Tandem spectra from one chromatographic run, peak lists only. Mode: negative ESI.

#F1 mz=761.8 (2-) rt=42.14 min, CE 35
596.4/0.16|629.6/0.05|669.0/0.29|670.1/0.06|677.9/0.14|689.7/0.05|698.4/0.22|699.0/0.06|704.5/0.08|713.6/0.72|731.9/0.09|737.9/0.13|738.6/0.06|743.9/0.07|747.1/1.00|753.0/0.12|927.4/0.21|1251.6/0.06

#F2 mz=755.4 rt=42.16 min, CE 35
266.1/0.06|340.2/1.00|341.3/0.83|342.3/0.10|359.4/0.07|394.3/0.05|411.3/0.18|412.4/0.18|413.4/0.08|579.4/0.08|583.5/0.22|584.5/0.41|585.5/0.12|622.6/0.10|623.4/0.21|692.5/0.07|736.4/0.44|737.4/0.27

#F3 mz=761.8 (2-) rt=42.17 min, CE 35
596.4/0.22|653.9/0.09|669.1/0.54|669.9/0.09|698.7/0.32|704.6/0.21|713.4/0.60|714.1/0.29|731.9/0.08|737.8/0.14|738.5/0.09|743.9/0.13|746.9/1.00|747.5/0.45|752.9/0.15|927.4/0.18|928.5/0.08|1263.6/0.08

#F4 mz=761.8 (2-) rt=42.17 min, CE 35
596.5/0.22|668.8/0.32|669.6/0.27|678.0/0.23|698.8/0.35|704.7/0.18|713.6/1.00|714.6/0.07|732.0/0.09|737.9/0.12|738.5/0.15|746.9/0.95|747.5/0.77|753.1/0.33|927.5/0.25|928.4/0.09|1137.6/0.06|1263.6/0.06

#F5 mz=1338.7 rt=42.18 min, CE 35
517.5/0.06|761.5/0.11|926.6/0.03|943.6/0.13|955.6/0.14|956.7/0.06|973.6/0.11|1056.6/0.06|1086.6/0.06|1117.5/0.03|1176.7/0.08|1193.1/0.07|1193.8/0.55|1205.6/0.62|1206.6/0.16|1223.6/1.00|1308.6/0.09|1320.6/0.48

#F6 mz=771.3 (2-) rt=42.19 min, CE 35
649.4/0.11|650.1/0.07|672.5/0.04|678.6/0.25|687.4/0.14|688.1/0.08|698.7/0.15|704.8/0.18|705.6/0.05|713.8/1.00|714.5/0.30|747.4/0.12|753.3/0.09|753.9/0.08|756.3/0.25|757.1/0.09|762.4/0.07|1263.7/0.05

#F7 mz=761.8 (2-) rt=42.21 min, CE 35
596.4/0.16|620.7/0.07|669.0/0.34|670.3/0.07|677.9/0.15|689.5/0.06|698.7/0.25|704.6/0.15|713.7/0.60|731.8/0.07|737.9/0.09|738.5/0.08|744.1/0.11|747.1/1.00|753.0/0.13|927.5/0.20|928.6/0.07|1263.7/0.05

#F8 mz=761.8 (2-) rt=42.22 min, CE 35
596.4/0.14|620.4/0.07|669.1/0.36|678.0/0.20|698.6/0.24|704.7/0.13|713.7/0.75|714.6/0.13|738.0/0.11|738.8/0.05|744.5/0.07|747.2/1.00|748.1/0.10|753.1/0.19|927.5/0.13|928.5/0.08|1018.4/0.04|1263.6/0.05

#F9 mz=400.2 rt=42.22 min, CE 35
340.2/1.00

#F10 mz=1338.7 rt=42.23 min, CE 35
761.6/0.07|829.5/0.05|876.5/0.04|943.5/0.11|955.5/0.08|973.6/0.14|1039.0/0.04|1056.6/0.06|1175.9/0.03|1188.7/0.03|1193.7/0.46|1205.6/0.69|1206.6/0.18|1223.7/1.00|1308.5/0.04|1320.6/0.50

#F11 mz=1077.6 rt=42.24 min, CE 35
989.6/0.16|1033.6/1.00

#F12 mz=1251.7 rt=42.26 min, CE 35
517.4/0.03|761.5/0.05|868.6/0.06|869.6/0.04|886.5/0.13|1118.7/0.04|1119.6/0.09|1136.6/1.00|1233.5/0.29

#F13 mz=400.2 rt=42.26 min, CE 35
340.2/1.00

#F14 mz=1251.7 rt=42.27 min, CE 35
517.4/0.04|761.4/0.06|868.5/0.04|869.5/0.08|876.5/0.04|886.5/0.14|887.4/0.06|999.6/0.03|1075.5/0.03|1118.4/0.03|1119.5/0.11|1120.6/0.07|1136.6/1.00|1137.6/0.61|1233.6/0.32|1234.6/0.18

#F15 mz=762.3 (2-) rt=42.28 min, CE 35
596.4/0.12|620.6/0.05|669.1/0.29|669.9/0.06|678.2/0.14|698.8/0.33|699.7/0.05|704.4/0.05|705.1/0.07|713.7/0.59|732.3/0.07|738.0/0.11|744.2/0.14|747.1/1.00|748.0/0.13|753.1/0.13|927.3/0.15|928.6/0.06

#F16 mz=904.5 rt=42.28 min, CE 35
626.5/0.15|754.6/0.04|868.5/0.07|869.3/0.04|886.5/1.00

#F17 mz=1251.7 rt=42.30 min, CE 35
517.3/0.03|761.5/0.07|869.5/0.04|886.6/0.11|1030.6/0.04|1119.6/0.11|1136.6/1.00|1233.5/0.28

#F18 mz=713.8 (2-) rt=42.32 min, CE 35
500.3/0.05|556.5/0.04|597.2/0.04|606.0/0.27|621.1/0.31|622.0/0.05|629.9/0.12|634.6/0.29|640.4/0.10|641.1/0.06|649.5/0.84|684.2/0.07|690.1/0.11|696.2/0.06|699.1/1.00|705.0/0.10|927.5/0.08|1263.6/0.05

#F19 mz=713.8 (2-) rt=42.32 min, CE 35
606.2/0.27|621.1/0.44|622.1/0.09|630.1/0.26|634.6/0.30|635.5/0.05|640.6/0.14|649.6/0.94|650.5/0.10|684.0/0.07|690.0/0.09|696.1/0.06|699.2/1.00|700.1/0.13|705.1/0.13|927.5/0.12|928.5/0.06|1263.7/0.07

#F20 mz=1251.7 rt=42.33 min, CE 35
517.4/0.03|761.5/0.06|868.4/0.03|869.5/0.05|886.5/0.14|887.5/0.06|999.7/0.05|1118.5/0.04|1119.5/0.13|1120.7/0.05|1136.6/1.00|1137.6/0.62|1233.5/0.41|1234.6/0.19

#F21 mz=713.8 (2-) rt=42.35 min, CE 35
500.4/0.04|591.1/0.07|606.0/0.23|621.0/0.33|622.0/0.05|630.1/0.18|634.4/0.19|635.0/0.10|640.6/0.20|649.5/0.83|684.2/0.10|689.9/0.07|690.5/0.06|699.1/1.00|705.1/0.08|927.5/0.08|928.6/0.05|1263.5/0.06

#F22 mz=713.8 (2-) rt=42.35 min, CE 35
500.4/0.06|606.1/0.23|621.1/0.36|622.0/0.06|629.9/0.12|630.6/0.05|634.4/0.10|635.1/0.11|640.7/0.12|649.7/0.93|684.0/0.07|689.9/0.08|690.8/0.05|696.1/0.07|699.2/1.00|705.1/0.19|927.4/0.09|1263.5/0.05

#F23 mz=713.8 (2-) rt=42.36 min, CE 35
606.1/0.24|621.1/0.34|622.1/0.10|630.1/0.19|634.6/0.20|635.4/0.06|640.4/0.07|641.1/0.07|649.5/0.64|650.1/0.48|690.2/0.11|696.2/0.07|699.1/1.00|700.0/0.19|705.1/0.27|927.4/0.09|1263.6/0.06|1264.6/0.06

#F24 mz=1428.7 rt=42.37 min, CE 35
824.6/0.06|927.5/0.06|1113.5/0.04|1131.6/0.15|1224.6/0.03|1230.5/0.05|1242.5/0.16|1260.6/1.00|1263.6/0.04|1281.6/0.07|1299.6/0.18|1392.6/0.08|1398.7/0.04|1410.6/0.30

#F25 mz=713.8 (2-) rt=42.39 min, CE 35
556.5/0.05|597.0/0.05|606.1/0.26|621.1/0.35|622.0/0.05|629.9/0.12|634.6/0.24|640.4/0.09|641.0/0.05|649.6/0.82|684.0/0.06|690.1/0.11|695.8/0.05|699.1/1.00|705.0/0.09|922.4/0.05|927.5/0.09|1263.6/0.07

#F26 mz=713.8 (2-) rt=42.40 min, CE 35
605.8/0.08|606.5/0.07|621.1/0.36|622.0/0.07|629.9/0.07|634.6/0.22|635.5/0.04|640.4/0.08|641.2/0.05|649.6/0.73|684.0/0.06|689.9/0.05|690.9/0.05|699.1/1.00|700.0/0.11|705.0/0.19|705.9/0.04|927.5/0.09

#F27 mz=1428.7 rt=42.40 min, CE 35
824.5/0.06|927.4/0.05|1113.5/0.05|1131.6/0.20|1212.5/0.04|1230.6/0.06|1242.6/0.20|1260.6/1.00|1263.5/0.04|1281.6/0.08|1299.6/0.21|1392.8/0.07|1398.7/0.04|1410.6/0.34

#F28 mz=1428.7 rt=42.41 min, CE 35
824.5/0.08|927.5/0.04|1113.6/0.04|1131.6/0.16|1230.6/0.06|1242.5/0.17|1260.6/1.00|1261.6/0.07|1263.6/0.04|1281.6/0.06|1299.6/0.18|1392.6/0.07|1398.7/0.04|1410.6/0.32|1411.7/0.04

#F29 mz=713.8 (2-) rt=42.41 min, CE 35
565.7/0.06|606.1/0.27|607.0/0.07|621.1/0.36|622.1/0.11|630.1/0.16|634.7/0.26|640.6/0.15|649.6/0.95|650.4/0.13|684.1/0.07|690.1/0.13|696.2/0.06|699.1/1.00|700.0/0.19|705.2/0.23|927.4/0.08|1263.5/0.07

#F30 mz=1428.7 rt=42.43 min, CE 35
824.5/0.06|927.6/0.05|1113.6/0.05|1131.5/0.15|1212.6/0.03|1230.6/0.04|1242.7/0.19|1260.6/1.00|1263.5/0.04|1281.6/0.07|1299.6/0.20|1392.6/0.11|1398.7/0.04|1410.6/0.28

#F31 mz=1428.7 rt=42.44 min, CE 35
824.5/0.06|927.5/0.05|1131.6/0.14|1212.6/0.03|1230.6/0.05|1242.5/0.15|1260.6/1.00|1261.5/0.07|1263.6/0.04|1281.6/0.05|1299.6/0.17|1392.6/0.08|1398.6/0.05|1410.6/0.29

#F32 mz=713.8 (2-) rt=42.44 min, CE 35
500.3/0.05|556.5/0.04|606.1/0.26|621.1/0.35|622.1/0.10|630.1/0.17|634.7/0.20|640.6/0.12|649.6/0.89|650.6/0.15|683.9/0.04|690.2/0.10|699.1/1.00|700.0/0.12|705.1/0.29|927.5/0.07|928.4/0.04|1263.6/0.08

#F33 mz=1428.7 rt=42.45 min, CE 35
824.5/0.03|825.6/0.06|928.6/0.05|1114.5/0.04|1131.6/0.04|1132.6/0.17|1231.6/0.06|1242.8/0.04|1243.6/0.19|1260.8/0.25|1261.6/1.00|1264.6/0.06|1282.6/0.08|1300.5/0.21|1381.5/0.03|1393.6/0.09|1399.7/0.06|1411.6/0.41

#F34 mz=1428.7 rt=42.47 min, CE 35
824.5/0.07|927.4/0.06|1113.5/0.03|1131.5/0.16|1230.5/0.05|1242.6/0.15|1260.5/1.00|1261.5/0.07|1263.6/0.03|1281.6/0.06|1299.6/0.17|1392.6/0.07|1398.6/0.04|1410.6/0.30|1411.7/0.03

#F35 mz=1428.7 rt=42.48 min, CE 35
825.5/0.04|928.6/0.04|1131.8/0.06|1132.6/0.13|1231.6/0.06|1243.4/0.18|1260.6/0.15|1261.6/1.00|1262.6/0.13|1264.6/0.04|1282.6/0.06|1300.6/0.20|1381.6/0.04|1393.6/0.08|1399.6/0.05|1411.6/0.35|1412.6/0.06

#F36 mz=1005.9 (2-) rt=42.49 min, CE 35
813.0/0.04|825.9/0.04|834.2/0.15|835.0/0.29|844.0/0.34|856.1/0.34|865.1/0.13|885.0/0.08|898.0/0.20|901.1/0.03|907.0/1.00|915.9/0.37|916.6/0.04|925.1/0.04|975.2/0.06|988.0/0.20|991.1/0.04|1977.9/0.40

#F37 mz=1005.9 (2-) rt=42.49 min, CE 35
835.0/0.70|835.6/0.19|844.2/1.00|855.9/0.44|856.5/0.15|864.9/0.25|865.7/0.16|875.8/0.12|885.2/0.21|897.9/0.41|898.6/0.12|906.9/0.99|907.6/0.51|915.9/0.44|916.5/0.22|925.2/0.21|987.9/0.16|988.6/0.12

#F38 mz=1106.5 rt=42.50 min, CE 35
747.4/0.03|765.5/0.03|930.6/0.07|961.6/0.05|974.6/0.05|991.6/0.19|1040.5/0.04|1058.5/0.18|1059.5/0.08|1070.5/0.07|1076.6/0.16|1088.5/1.00|1089.5/0.45

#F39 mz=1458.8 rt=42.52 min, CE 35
1134.7/0.37|1176.7/0.12|1218.7/0.23|1260.7/0.33|1278.7/1.00

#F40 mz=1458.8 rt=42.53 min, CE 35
1134.7/0.35|1176.7/0.11|1218.7/0.19|1260.7/0.33|1278.7/1.00|1279.7/0.04

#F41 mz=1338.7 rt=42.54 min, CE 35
517.4/0.05|761.6/0.07|876.5/0.03|926.5/0.04|943.6/0.12|955.5/0.13|956.6/0.08|973.6/0.10|1056.7/0.03|1176.7/0.07|1193.1/0.05|1193.7/0.54|1205.6/0.60|1206.6/0.33|1223.6/1.00|1308.7/0.06|1320.7/0.75

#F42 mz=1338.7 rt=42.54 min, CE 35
517.5/0.05|761.6/0.10|876.5/0.04|943.5/0.08|955.6/0.09|956.5/0.07|973.6/0.10|1069.6/0.04|1176.6/0.11|1193.7/0.53|1194.7/0.22|1205.6/0.57|1206.6/0.52|1207.7/0.11|1223.6/1.00|1224.6/0.39|1320.6/0.73|1321.7/0.35

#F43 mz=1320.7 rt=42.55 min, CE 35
1193.7/0.18|1205.7/0.33|1223.6/1.00|1302.5/0.03

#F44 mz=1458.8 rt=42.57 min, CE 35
1134.8/0.38|1176.7/0.13|1218.7/0.26|1260.7/0.35|1278.7/1.00

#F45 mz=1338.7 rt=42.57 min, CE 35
761.5/0.09|943.5/0.09|955.5/0.09|956.5/0.09|973.6/0.09|1086.6/0.04|1176.6/0.08|1177.7/0.04|1193.6/0.44|1194.6/0.21|1205.6/0.51|1206.6/0.60|1207.7/0.15|1223.7/1.00|1224.6/0.45|1308.6/0.05|1320.6/0.66|1321.6/0.45

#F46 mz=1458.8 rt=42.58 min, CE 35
1134.7/0.36|1176.7/0.10|1218.7/0.20|1260.7/0.30|1278.7/1.00

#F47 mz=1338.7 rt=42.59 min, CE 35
762.4/0.05|944.5/0.10|956.6/0.10|957.6/0.05|974.5/0.11|1177.6/0.09|1193.8/0.09|1194.7/0.42|1195.6/0.15|1206.6/0.68|1207.6/0.45|1208.7/0.08|1223.8/0.14|1224.6/1.00|1225.6/0.31|1309.5/0.05|1321.6/0.84|1322.6/0.25

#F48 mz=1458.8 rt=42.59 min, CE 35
1134.8/0.09|1135.7/0.27|1177.7/0.09|1219.0/0.04|1219.7/0.16|1261.1/0.08|1261.8/0.23|1279.6/1.00

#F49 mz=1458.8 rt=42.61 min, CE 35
1134.7/0.36|1176.7/0.12|1218.7/0.25|1260.8/0.33|1278.7/1.00

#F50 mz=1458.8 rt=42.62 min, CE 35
1134.7/0.35|1176.7/0.10|1218.8/0.21|1260.7/0.32|1278.6/1.00|1279.6/0.03

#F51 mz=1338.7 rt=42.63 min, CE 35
517.4/0.04|761.5/0.09|943.5/0.09|955.5/0.10|956.5/0.07|973.5/0.09|1176.7/0.09|1177.8/0.04|1193.6/0.45|1194.7/0.20|1205.7/0.55|1206.6/0.51|1207.7/0.12|1223.6/1.00|1224.8/0.38|1308.7/0.06|1320.6/0.71|1321.7/0.37

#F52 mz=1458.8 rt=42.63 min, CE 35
1134.9/0.10|1135.7/0.32|1177.7/0.11|1218.9/0.05|1219.7/0.19|1260.9/0.05|1261.7/0.28|1278.9/0.15|1279.7/1.00|1280.7/0.03

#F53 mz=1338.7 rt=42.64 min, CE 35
762.5/0.05|944.6/0.06|956.6/0.07|957.6/0.05|974.5/0.08|1176.5/0.03|1177.7/0.09|1194.0/0.07|1194.7/0.39|1195.7/0.07|1206.6/0.57|1207.7/0.41|1208.6/0.05|1224.6/1.00|1225.7/0.16|1309.7/0.06|1321.5/0.69|1322.6/0.16

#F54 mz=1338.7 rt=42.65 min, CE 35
762.5/0.04|944.5/0.06|956.6/0.10|957.5/0.05|974.5/0.05|1177.7/0.09|1193.8/0.06|1194.7/0.48|1195.6/0.06|1205.9/0.09|1206.7/0.53|1207.7/0.37|1208.7/0.05|1224.5/1.00|1225.8/0.18|1309.7/0.04|1321.6/0.69|1322.7/0.17

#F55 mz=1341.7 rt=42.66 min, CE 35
762.5/0.06|945.6/0.06|957.6/0.10|958.6/0.05|975.6/0.07|1178.6/0.11|1195.1/0.18|1195.7/0.46|1196.7/0.08|1207.0/0.17|1207.7/0.57|1208.6/0.46|1225.1/0.37|1225.7/1.00|1226.7/0.15|1310.7/0.05|1322.6/0.99|1323.7/0.15

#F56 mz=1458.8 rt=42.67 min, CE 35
1134.6/0.05|1135.7/0.37|1136.7/0.07|1177.7/0.11|1218.8/0.04|1219.7/0.25|1220.7/0.03|1261.2/0.12|1261.8/0.30|1262.8/0.05|1279.1/0.32|1279.8/1.00|1280.7/0.15

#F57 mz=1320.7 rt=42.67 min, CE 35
1193.7/0.19|1205.5/0.26|1223.7/1.00|1302.6/0.05

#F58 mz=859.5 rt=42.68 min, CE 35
275.4/0.05|293.3/0.05|306.1/0.04|326.2/0.07|403.3/0.08|437.3/0.43|455.4/0.05|566.4/0.08|583.6/0.04|684.6/0.21|728.4/1.00|797.5/0.03|815.4/0.06|841.5/0.14

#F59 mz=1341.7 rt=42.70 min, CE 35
945.6/0.05|957.6/0.08|975.6/0.07|1177.5/0.05|1178.7/0.09|1194.8/0.10|1195.7/0.43|1196.7/0.06|1207.1/0.22|1207.7/0.46|1208.6/0.38|1209.7/0.07|1224.8/0.17|1225.6/1.00|1226.7/0.17|1310.6/0.06|1322.5/0.90|1323.7/0.18

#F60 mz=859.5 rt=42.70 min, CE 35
275.2/0.03|293.2/0.04|326.2/0.06|437.4/0.33|455.4/0.12|566.4/0.11|583.3/0.07|684.4/0.16|728.4/1.00|787.5/0.06|797.6/0.07|841.4/0.14

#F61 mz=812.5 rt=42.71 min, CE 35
323.3/0.06|340.2/0.10|468.4/1.00|471.5/0.13|486.4/0.12|582.5/0.03|637.5/0.04|692.6/0.15|739.1/0.04|790.1/0.03|794.5/0.21|795.5/0.18

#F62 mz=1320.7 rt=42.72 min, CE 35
955.7/0.04|973.6/0.06|1193.6/0.22|1205.7/0.32|1223.6/1.00|1290.6/0.07|1302.7/0.04

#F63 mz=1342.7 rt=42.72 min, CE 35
763.5/0.05|957.4/0.06|958.5/0.10|959.6/0.05|1179.7/0.13|1195.6/0.12|1196.6/0.43|1197.5/0.12|1206.7/0.12|1207.8/0.20|1208.7/0.57|1209.6/0.43|1226.0/0.32|1226.7/0.97|1227.7/0.29|1311.7/0.10|1323.6/1.00|1324.7/0.15

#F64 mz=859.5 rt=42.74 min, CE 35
275.2/0.05|306.2/0.08|324.2/0.03|326.3/0.08|403.3/0.08|437.3/0.31|455.3/0.11|548.4/0.05|566.4/0.11|583.4/0.13|684.5/0.18|728.5/1.00|746.6/0.04|797.7/0.04|814.4/0.07|841.3/0.05

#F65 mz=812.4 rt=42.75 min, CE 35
323.2/0.11|468.2/1.00|471.3/0.03|486.3/0.08|565.4/0.03|566.5/0.05|681.4/0.04|692.6/0.24|749.1/0.04|768.6/0.05|794.5/0.19|795.4/0.13

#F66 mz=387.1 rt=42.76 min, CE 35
341.2/1.00|368.9/0.04

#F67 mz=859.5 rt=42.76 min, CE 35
293.2/0.07|324.3/0.05|326.2/0.11|327.4/0.04|403.2/0.07|437.3/0.48|438.4/0.10|455.4/0.07|566.5/0.17|583.2/0.05|684.5/0.27|685.6/0.08|728.4/1.00|729.5/0.41|797.7/0.05|798.6/0.05|841.4/0.11|842.6/0.06

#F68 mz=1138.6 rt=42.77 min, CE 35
976.7/1.00|1018.6/0.09|1048.6/0.63|1060.7/0.05|1078.6/0.07|1090.6/0.06|1101.7/0.03|1120.5/0.08

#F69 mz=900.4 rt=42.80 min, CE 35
324.2/0.04|403.2/0.12|438.3/0.05|551.4/0.15|575.4/0.04|631.3/0.29|642.5/0.04|649.4/0.25|654.3/0.04|666.4/0.12|672.5/0.24|717.1/0.07|811.5/0.04|820.4/0.04|852.6/0.06|864.6/0.05|870.4/0.44|882.4/1.00

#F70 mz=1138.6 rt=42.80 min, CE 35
976.7/1.00|1048.6/0.74|1060.5/0.04|1078.7/0.04|1090.6/0.03|1120.6/0.06

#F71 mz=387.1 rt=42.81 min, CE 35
341.2/1.00|369.1/0.04

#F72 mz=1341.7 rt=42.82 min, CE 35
762.2/0.06|956.7/0.06|957.6/0.05|975.7/0.06|1178.7/0.09|1194.8/0.12|1195.7/0.44|1196.6/0.13|1206.9/0.07|1207.7/0.61|1208.6/0.43|1209.8/0.07|1224.6/0.20|1225.6/1.00|1226.6/0.24|1310.7/0.06|1322.6/0.85|1323.6/0.23

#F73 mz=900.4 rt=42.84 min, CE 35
324.2/0.06|403.2/0.12|420.4/0.04|438.3/0.12|551.3/0.08|575.3/0.07|631.4/0.28|642.3/0.06|648.6/0.04|649.6/0.24|666.4/0.14|672.4/0.31|785.6/0.04|855.3/0.06|856.5/0.08|864.3/0.08|870.5/0.50|882.4/1.00

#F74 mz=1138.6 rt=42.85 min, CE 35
976.6/1.00|1018.7/0.06|1048.7/0.84|1060.6/0.05|1078.7/0.09|1090.7/0.03|1120.6/0.04

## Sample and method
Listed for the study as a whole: food metagenome, blank sample
MS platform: LTQ-FT (Thermo Fisher Scientific)
Sample: organism: food metagenome; food: Lactic acid bacteria beverages
Project: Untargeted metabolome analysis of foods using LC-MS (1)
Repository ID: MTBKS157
